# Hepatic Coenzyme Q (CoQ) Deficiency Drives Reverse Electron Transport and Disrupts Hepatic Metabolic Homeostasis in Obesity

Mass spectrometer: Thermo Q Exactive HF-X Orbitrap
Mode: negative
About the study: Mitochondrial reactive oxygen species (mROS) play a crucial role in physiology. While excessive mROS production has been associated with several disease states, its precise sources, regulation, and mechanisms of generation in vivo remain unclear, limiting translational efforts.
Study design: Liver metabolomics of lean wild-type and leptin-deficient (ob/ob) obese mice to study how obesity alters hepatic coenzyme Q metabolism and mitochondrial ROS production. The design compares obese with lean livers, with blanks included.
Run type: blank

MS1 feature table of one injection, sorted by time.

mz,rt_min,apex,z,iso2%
313.931,15.87,5.1e4,-,-
293.946,15.87,4.3e4,-,-
236.879,15.87,3.0e4,-,-
304.928,15.87,2.9e4,-,-
94.998,15.87,2.8e4,-,-
94.964,15.87,2.6e4,-,-
278.001,15.87,2.4e4,-,-
257.961,15.87,2.3e4,-,-
161.046,15.87,2.2e4,-,-
434.932,15.87,2.1e4,-,-
336.935,15.87,1.5e4,-,-
209.934,15.87,1.4e4,-,-
201.020,15.87,1.3e4,-,-
391.908,15.87,1.2e4,-,-
95.985,15.87,1.2e4,-,-
128.035,15.87,1.2e4,-,-
456.902,15.87,9.8e3,-,-
372.974,15.87,9.4e3,-,-
173.522,15.87,8.3e3,-,-
164.940,15.87,8.3e3,-,-
267.091,15.87,7.7e3,-,-
356.955,15.87,6.9e3,-,-
352.929,15.90,3.6e4,-,-
120.020,15.90,2.3e4,-,-
258.958,15.90,2.3e4,-,-
114.936,15.90,2.3e4,-,-
358.946,15.90,2.2e4,-,-
214.833,15.90,2.1e4,-,-
141.048,15.90,1.4e4,-,-
137.028,15.90,1.2e4,-,-
310.957,15.90,1.2e4,-,-
314.945,15.90,1.2e4,-,-
94.947,15.90,1.2e4,-,-
135.030,15.90,1.1e4,-,-
216.946,15.90,1.1e4,-,-
294.179,15.90,1.0e4,-,-
312.906,15.90,1.0e4,-,-
159.015,15.90,1.0e4,-,-
137.072,15.90,9.6e3,-,-
268.130,15.90,8.9e3,-,-
214.914,15.90,8.3e3,-,-
97.976,15.90,7.5e3,-,-
244.961,15.92,5.1e4,-,-
173.040,15.92,1.8e4,-,-
157.944,15.92,1.1e4,-,-
456.914,15.92,9.4e3,-,-
134.047,15.92,8.5e3,-,-
169.087,15.92,8.0e3,-,-
114.020,15.92,7.4e3,-,-
156.999,15.94,4.4e4,-,-
238.946,15.94,2.6e4,-,-
185.082,15.94,1.2e4,-,-
241.217,15.94,1.1e4,-,-
212.075,15.94,8.2e3,-,-
294.950,15.94,7.5e3,-,-
182.010,15.97,1.6e4,-,-
252.979,15.97,1.3e4,-,-
255.961,15.97,1.3e4,-,-
315.927,15.97,1.2e4,-,-
154.841,15.97,9.5e3,-,-
236.971,15.97,8.8e3,-,-
162.894,15.97,6.8e3,-,-
137.987,15.97,6.5e3,-,-
177.949,15.97,5.6e3,-,-
173.082,15.99,3.6e4,-,-
172.833,15.99,3.4e4,-,-
94.930,15.99,2.3e4,-,-
95.031,15.99,2.2e4,-,-
140.925,15.99,1.1e4,-,-
141.109,15.99,1.0e4,-,-
216.828,15.99,9.6e3,-,-
410.988,15.99,7.2e3,-,-
83.036,15.99,7.0e3,-,-
129.019,15.99,6.3e3,-,-
173.000,16.01,3.8e4,-,-
196.905,16.01,1.3e4,-,-
392.922,16.01,1.2e4,-,-
351.861,16.01,5.5e3,-,-
180.038,16.01,4.9e3,-,-
121.014,16.03,1.9e4,-,-
245.961,16.03,8.5e3,-,-
211.134,16.03,5.9e3,-,-
201.855,16.10,6.5e3,-,-
116.935,16.13,6.2e3,-,-
180.042,16.13,6.2e3,-,-
98.025,16.13,5.4e3,-,-
217.108,16.13,5.3e3,-,-
140.987,16.16,1.1e4,-,-
99.972,16.16,7.5e3,-,-
172.923,16.16,6.7e3,-,-
265.148,16.16,6.5e3,-,-
382.907,16.16,6.2e3,-,-
278.998,16.16,5.8e3,-,-
216.887,16.16,5.6e3,-,-
134.978,16.16,5.5e3,-,-
293.950,16.16,5.0e3,-,-
156.005,16.18,3.0e4,-,-
94.998,16.18,2.7e4,-,-
95.015,16.18,1.3e4,-,-
364.889,16.18,9.0e3,-,-
262.955,16.18,7.2e3,-,-
71.014,16.18,5.9e3,-,-
141.078,16.18,5.9e3,-,-
234.996,16.18,5.6e3,-,-
227.129,16.18,5.5e3,-,-
234.762,16.20,8.7e3,-,-
294.896,16.20,7.0e3,-,-
194.869,16.20,5.7e3,-,-
336.899,16.23,7.4e3,-,-
159.103,16.23,6.8e3,-,-
145.087,16.23,5.5e3,-,-
137.072,16.23,4.9e3,-,-
156.999,16.25,3.7e4,-,-
172.916,16.25,3.5e4,-,-
78.974,16.25,6.9e3,-,-
176.952,16.25,6.8e3,-,-
232.860,16.25,6.2e3,-,-
340.002,16.25,6.0e3,-,-
175.955,16.27,2.5e4,-,-
94.964,16.27,2.4e4,-,-
172.876,16.27,1.6e4,-,-
94.947,16.27,1.2e4,-,-
356.955,16.27,7.3e3,-,-
107.934,16.27,6.4e3,-,-
277.185,16.27,5.9e3,-,-
254.966,16.27,5.7e3,-,-
139.015,16.27,4.8e3,-,-
157.944,16.30,8.3e3,-,-
207.830,16.30,7.9e3,-,-
336.776,16.30,7.4e3,-,-
114.020,16.30,7.0e3,-,-
178.816,16.30,6.7e3,-,-
295.888,16.30,6.3e3,-,-
177.041,16.30,6.0e3,-,-
173.522,16.30,5.7e3,-,-
170.046,16.30,5.6e3,-,-
91.030,16.39,8.4e3,-,-
258.921,16.39,5.7e3,-,-
251.839,16.42,6.1e3,-,-
294.180,16.42,6.0e3,-,-
456.903,16.42,5.8e3,-,-
156.999,16.44,3.1e4,-,-
122.023,16.44,5.9e3,-,-
114.980,16.47,7.0e3,-,-
172.918,16.49,2.5e4,-,-
351.869,16.49,6.9e3,-,-
178.984,16.54,3.8e4,-,-
242.873,16.54,8.0e3,-,-
134.986,16.54,7.4e3,-,-
80.012,16.54,7.1e3,-,-
144.916,16.57,6.5e3,-,-
310.919,16.57,5.7e3,-,-
134.978,16.57,4.9e3,-,-
191.057,16.57,4.9e3,-,-
350.861,16.59,2.6e4,1,-
180.042,16.59,5.8e3,-,-
334.973,16.59,5.8e3,-,-
75.962,16.59,5.6e3,-,-
376.891,16.59,5.4e3,-,-
480.876,16.59,5.0e3,-,-
172.833,16.61,2.3e4,-,-
173.082,16.61,2.3e4,-,-
94.930,16.61,1.8e4,-,-
95.031,16.61,1.5e4,-,-
428.838,16.61,9.4e3,-,-
141.109,16.61,7.0e3,-,-
201.114,16.61,5.9e3,-,-
217.178,16.61,5.0e3,-,-
197.903,16.66,5.4e3,-,-
232.941,16.69,7.3e3,-,-
173.001,16.72,3.0e4,-,-
173.041,16.72,1.5e4,-,-
314.930,16.72,9.3e3,-,-
270.889,16.72,8.6e3,-,-
162.894,16.72,5.4e3,-,-
111.009,16.72,5.1e3,-,-
194.955,16.72,4.9e3,-,-
95.015,16.74,7.8e3,-,-
173.118,16.74,6.4e3,-,-
118.933,16.74,6.0e3,-,-
237.953,16.74,5.1e3,-,-
94.998,16.76,1.1e4,-,-
262.955,16.76,5.5e3,-,-
140.925,16.81,9.0e3,-,-
217.063,16.81,7.7e3,-,-
97.976,16.81,4.9e3,-,-
333.858,16.84,5.4e3,-,-
211.134,16.86,5.7e3,-,-
137.072,16.86,5.4e3,-,-
95.014,16.89,9.8e3,-,-
121.014,16.91,1.2e4,-,-
141.048,16.91,1.1e4,-,-
112.041,16.91,6.4e3,-,-
155.037,16.91,5.4e3,-,-
156.999,16.94,3.1e4,-,-
94.998,16.94,2.4e4,-,-
314.930,16.94,7.0e3,-,-
159.103,16.96,5.2e3,-,-
203.093,16.96,4.8e3,-,-
194.877,16.98,5.8e3,-,-
88.041,16.98,5.4e3,-,-
172.917,17.01,2.7e4,-,-
216.945,17.01,8.9e3,-,-
116.973,17.01,6.4e3,-,-
336.899,17.01,5.7e3,-,-
446.876,17.03,6.9e3,-,-
364.890,17.03,6.6e3,-,-
156.999,17.08,3.0e4,-,-
116.935,17.08,6.6e3,-,-
238.912,17.08,6.0e3,-,-
121.014,17.11,1.3e4,-,-
154.913,17.11,6.4e3,-,-
130.096,17.11,4.8e3,-,-
94.998,17.13,2.2e4,-,-
190.919,17.13,7.8e3,-,-
462.907,17.13,7.8e3,-,-
334.973,17.13,5.0e3,-,-
156.947,17.13,4.9e3,-,-
178.984,17.16,2.9e4,-,-
143.035,17.18,5.4e3,-,-
157.944,17.23,5.5e3,-,-
203.093,17.23,5.1e3,-,-
156.999,17.26,3.0e4,-,-
463.013,17.26,6.2e3,-,-
94.947,17.28,1.1e4,-,-
247.985,17.28,5.2e3,-,-
180.840,17.31,1.1e4,-,-
141.048,17.31,1.0e4,-,-
141.109,17.31,5.6e3,-,-
173.042,17.33,1.1e4,-,-
376.907,17.33,7.0e3,-,-
134.978,17.33,5.5e3,-,-
410.882,17.33,5.2e3,-,-
452.893,17.38,8.0e3,-,-
172.833,17.40,2.5e4,-,-
94.998,17.40,2.5e4,-,-
94.930,17.40,1.9e4,-,-
121.014,17.40,1.4e4,-,-
141.048,17.40,1.3e4,-,-
140.925,17.40,9.6e3,-,-
203.093,17.40,7.1e3,-,-
347.932,17.40,6.9e3,-,-
338.942,17.40,4.8e3,-,-
169.087,17.43,5.6e3,-,-
177.041,17.43,4.9e3,-,-
392.938,17.48,6.4e3,-,-
338.774,17.48,5.9e3,-,-
356.955,17.50,7.4e3,-,-
212.076,17.50,6.8e3,-,-
504.918,17.50,6.7e3,-,-
239.060,17.50,5.0e3,-,-
217.999,17.52,5.9e3,-,-
520.949,17.55,5.1e3,-,-
178.984,17.57,3.3e4,-,-
217.062,17.57,9.4e3,-,-
316.951,17.57,7.7e3,-,-
456.914,17.57,6.2e3,-,-
456.902,17.57,5.5e3,-,-
96.936,17.57,5.5e3,-,-
508.813,17.57,5.2e3,-,-
410.988,17.57,5.1e3,-,-
270.857,17.59,1.0e4,-,-
236.972,17.59,7.1e3,-,-
262.955,17.59,6.9e3,-,-
428.915,17.62,6.2e3,-,-
246.958,17.62,5.7e3,-,-
440.950,17.62,5.5e3,-,-
340.002,17.62,5.4e3,-,-
216.946,17.67,7.2e3,-,-
121.014,17.69,1.5e4,-,-
154.983,17.74,9.4e3,-,-
130.096,17.74,5.9e3,-,-
418.968,17.74,5.0e3,-,-
294.888,17.76,5.1e4,-,-
156.999,17.76,4.5e4,-,-
172.999,17.76,4.2e4,-,-
78.967,17.76,3.9e4,-,-
175.955,17.76,3.8e4,-,-
286.912,17.76,3.7e4,-,-
94.997,17.76,3.2e4,-,-
304.928,17.76,2.9e4,-,-
336.964,17.76,2.8e4,-,-
136.936,17.76,2.0e4,-,-
157.006,17.76,1.9e4,-,-
173.041,17.76,1.8e4,-,-
358.946,17.76,1.8e4,-,-
172.833,17.76,1.7e4,-,-
335.938,17.76,1.5e4,-,-
175.962,17.76,1.4e4,-,-
274.952,17.76,1.2e4,-,-
448.846,17.76,1.1e4,-,-
176.959,17.76,1.1e4,-,-
172.994,17.76,8.4e3,-,-
380.928,17.76,8.2e3,-,-
172.397,17.76,7.8e3,-,-
155.037,17.76,7.4e3,-,-
176.895,17.76,7.1e3,-,-
245.961,17.76,6.6e3,-,-
172.923,17.76,5.7e3,-,-
351.869,17.76,5.6e3,-,-
396.902,17.76,5.5e3,-,-
154.967,17.76,5.3e3,-,-
253.218,17.76,5.3e3,-,-
173.082,17.78,2.2e4,-,-
430.836,17.78,1.8e4,-,-
173.042,17.78,1.5e4,-,-
352.858,17.78,9.5e3,-,-
276.932,17.78,7.2e3,-,-
458.894,17.78,7.1e3,-,-
173.522,17.78,7.1e3,-,-
159.103,17.78,6.2e3,-,-
185.082,17.78,5.1e3,-,-
172.875,17.81,1.7e4,-,-
179.984,17.81,6.9e3,-,-
71.014,17.81,6.7e3,-,-
480.876,17.81,5.6e3,-,-
234.929,17.83,3.2e4,-,-
94.947,17.83,1.3e4,-,-
172.986,17.83,6.8e3,-,-
358.975,17.83,6.7e3,-,-
440.950,17.83,6.5e3,-,-
287.912,17.83,6.2e3,-,-
314.982,17.83,5.8e3,-,-
173.000,17.85,3.6e4,-,-
175.955,17.85,2.7e4,-,-
288.909,17.85,1.8e4,-,-
336.936,17.85,1.1e4,-,-
281.249,17.85,7.8e3,-,-
414.887,17.85,7.3e3,-,-
199.007,17.85,7.2e3,-,-
508.813,17.85,6.5e3,-,-
157.944,17.85,6.5e3,-,-
431.835,17.85,6.3e3,-,-
178.984,17.88,4.9e4,-,-
172.917,17.88,3.4e4,-,-
394.905,17.88,1.6e4,-,-
180.042,17.88,9.6e3,-,-
286.917,17.88,9.0e3,-,-
174.913,17.88,7.0e3,-,-
179.940,17.88,6.7e3,-,-
272.854,17.88,5.9e3,-,-
232.860,17.88,5.5e3,-,-
154.913,17.91,8.2e3,-,-
154.967,17.91,5.5e3,-,-
380.917,17.91,5.4e3,-,-
176.952,17.93,6.9e3,-,-
134.047,17.93,6.3e3,-,-
257.961,17.98,2.6e4,-,-
121.014,17.98,2.6e4,-,-
314.928,17.98,2.5e4,-,-
180.935,17.98,2.1e4,-,-
258.987,17.98,1.6e4,-,-
255.961,17.98,1.4e4,-,-
220.945,17.98,1.4e4,-,-
316.928,17.98,1.3e4,-,-
248.987,17.98,1.0e4,-,-
295.888,17.98,9.5e3,-,-
396.931,17.98,8.9e3,-,-
335.902,17.98,8.1e3,-,-
252.979,17.98,7.5e3,-,-
214.135,17.98,6.7e3,-,-
137.987,17.98,6.0e3,-,-
97.041,17.98,5.5e3,-,-
78.967,18.00,4.0e4,-,-
136.862,18.00,2.5e4,-,-
94.947,18.00,1.4e4,-,-
316.936,18.00,1.2e4,-,-
310.919,18.00,1.1e4,-,-
364.890,18.00,7.7e3,-,-
234.996,18.00,6.9e3,-,-
294.896,18.00,6.5e3,-,-
214.940,18.00,6.2e3,-,-
256.978,18.00,5.3e3,-,-
94.965,18.03,2.3e4,-,-
198.999,18.03,1.2e4,-,-
300.980,18.03,1.0e4,-,-
418.902,18.03,9.3e3,-,-
376.891,18.03,8.6e3,-,-
141.048,18.03,6.2e3,-,-
280.998,18.06,6.2e3,-,-
172.999,18.08,2.6e4,-,-
169.878,18.08,6.4e3,-,-
76.982,18.08,6.0e3,-,-
436.869,18.08,5.5e3,-,-
382.907,18.10,1.1e4,-,-
182.933,18.10,7.4e3,-,-
374.895,18.10,7.0e3,-,-
358.892,18.10,6.4e3,-,-
182.933,18.15,8.8e3,-,-
95.031,18.17,1.9e4,-,-
172.833,18.17,1.6e4,-,-
181.917,18.17,1.5e4,-,-
336.910,18.17,1.1e4,-,-
155.037,18.17,5.3e3,-,-
139.906,18.17,5.1e3,-,-
148.907,18.20,2.3e4,-,-
94.947,18.20,1.6e4,-,-
177.987,18.20,8.1e3,-,-
105.961,18.20,7.6e3,-,-
248.847,18.20,6.3e3,-,-
